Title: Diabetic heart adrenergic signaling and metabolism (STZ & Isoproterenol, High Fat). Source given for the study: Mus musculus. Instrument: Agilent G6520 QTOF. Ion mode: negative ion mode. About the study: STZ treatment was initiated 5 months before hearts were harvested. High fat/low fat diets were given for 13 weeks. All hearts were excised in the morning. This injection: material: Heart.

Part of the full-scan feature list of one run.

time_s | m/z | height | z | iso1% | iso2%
1212 | 416.249 | 1.4e3 | - | - | -
1213 | 232.910 | 4.5e4 | - | - | -
1216 | 292.875 | 8.1e3 | - | - | -
1216 | 501.241 | 1.3e3 | - | - | -
1218 | 423.253 | 1.4e3 | 1 | 42 | -
1218 | 365.871 | 1.3e3 | - | - | -
1219 | 209.921 | 1.9e3 | - | - | -
1221 | 176.036 | 1.5e3 | - | - | -
1224 | 233.910 | 7.9e3 | - | - | -
1229 | 325.003 | 2.0e3 | - | - | -
1232 | 247.029 | 1.7e3 | - | - | -
1233 | 365.870 | 1.6e3 | - | - | -
1233 | 259.905 | 1.4e3 | - | - | -
1237 | 290.890 | 1.6e3 | - | - | -
1241 | 116.921 | 2.5e3 | - | - | -
1241 | 352.839 | 1.6e3 | - | - | -
1241 | 273.868 | 1.5e3 | - | - | -
1241 | 462.249 | 1.4e3 | - | - | -
1242 | 274.865 | 2.4e3 | - | - | -
1242 | 350.842 | 1.6e3 | - | - | -
1243 | 196.891 | 3.3e3 | - | - | -
1243 | 195.894 | 2.4e3 | - | - | -
1244 | 194.895 | 1.2e4 | - | - | -
1244 | 176.886 | 2.5e3 | - | - | -
1245 | 272.868 | 6.4e3 | - | - | -
1245 | 134.885 | 4.3e3 | - | - | -
1245 | 136.882 | 1.6e3 | - | - | -
1251 | 503.251 | 1.8e3 | - | - | -
1257 | 268.885 | 1.9e3 | - | - | -
1257 | 338.880 | 1.3e3 | - | - | -
1266 | 488.262 | 1.3e3 | - | - | -
1272 | 310.885 | 4.7e3 | - | - | -
1272 | 287.895 | 3.7e3 | - | - | -
1273 | 364.870 | 4.9e3 | - | - | -
1280 | 293.874 | 2.0e3 | - | - | -
1280 | 294.873 | 1.7e3 | - | - | -
1284 | 257.910 | 2.1e3 | - | - | -
1286 | 314.888 | 1.4e3 | - | - | -
1287 | 366.868 | 2.8e3 | 1 | 17 | 22
1288 | 289.893 | 1.5e3 | - | - | -
1289 | 194.894 | 4.6e3 | - | - | -
1289 | 247.031 | 1.4e3 | - | - | -
1293 | 325.001 | 1.3e3 | - | - | -
1295 | 194.899 | 4.3e3 | - | - | -
1299 | 311.888 | 1.6e3 | - | - | -
1300 | 214.900 | 3.6e3 | - | - | -
1313 | 191.007 | 1.7e3 | - | - | -
1317 | 370.849 | 1.8e3 | - | - | -
1320 | 247.029 | 1.5e3 | - | - | -
1325 | 463.247 | 1.5e3 | - | - | -
1329 | 233.027 | 1.5e3 | - | - | -
1344 | 247.030 | 1.5e3 | - | - | -
1364 | 194.910 | 2.9e3 | - | - | -
1364 | 366.866 | 2.1e3 | - | - | -
1370 | 290.887 | 1.4e3 | - | - | -
1374 | 233.030 | 1.5e3 | - | - | -
1380 | 194.906 | 3.0e3 | - | - | -
1386 | 395.846 | 1.3e3 | - | - | -
1388 | 196.893 | 2.2e3 | - | - | -
1391 | 194.910 | 2.8e3 | - | - | -
1392 | 174.045 | 1.3e3 | - | - | -
1393 | 318.867 | 1.3e3 | - | - | -
1395 | 233.032 | 1.4e3 | - | - | -
1403 | 194.909 | 2.8e3 | - | - | -
1412 | 276.916 | 1.4e3 | - | - | -
1419 | 314.888 | 1.7e3 | - | - | -
1422 | 260.904 | 1.5e3 | - | - | -
1422 | 380.884 | 1.3e3 | 1 | 36 | -
1427 | 173.946 | 3.8e3 | - | - | -
1428 | 194.913 | 3.0e3 | - | - | -
1435 | 230.902 | 1.4e3 | - | - | -
1436 | 318.868 | 1.4e3 | - | - | -
1438 | 461.251 | 1.8e3 | - | - | -
1446 | 274.865 | 2.2e3 | - | - | -
1447 | 314.891 | 1.5e3 | - | - | -
1451 | 174.047 | 1.4e3 | - | - | -
1453 | 289.892 | 1.5e3 | - | - | -
1454 | 259.906 | 2.4e3 | - | - | -
1455 | 397.848 | 1.7e3 | - | - | -
1458 | 194.916 | 2.9e3 | - | - | -
1459 | 396.844 | 5.2e3 | - | - | -
1465 | 979.975 | 9.3e4 | - | - | -
1465 | 233.031 | 1.4e3 | - | - | -
1470 | 260.904 | 1.7e3 | - | - | -
1471 | 352.839 | 1.7e3 | - | - | -
1478 | 314.888 | 1.7e3 | - | - | -
1483 | 440.850 | 2.1e3 | - | - | -
1488 | 965.959 | 2.3e3 | - | - | -
1491 | 233.028 | 1.5e3 | - | - | -
1491 | 289.893 | 1.3e3 | - | - | -
1494 | 172.946 | 3.0e4 | - | - | -
1501 | 380.882 | 1.3e3 | - | - | -
1502 | 194.913 | 2.7e3 | - | - | -
1504 | 176.914 | 1.3e3 | - | - | -
1506 | 194.917 | 2.8e3 | - | - | -
1509 | 136.927 | 6.8e3 | - | - | -
1510 | 155.936 | 2.7e3 | - | - | -
1513 | 395.847 | 1.6e3 | - | - | -
1514 | 318.868 | 1.5e3 | - | - | -
1515 | 370.849 | 1.7e3 | - | - | -
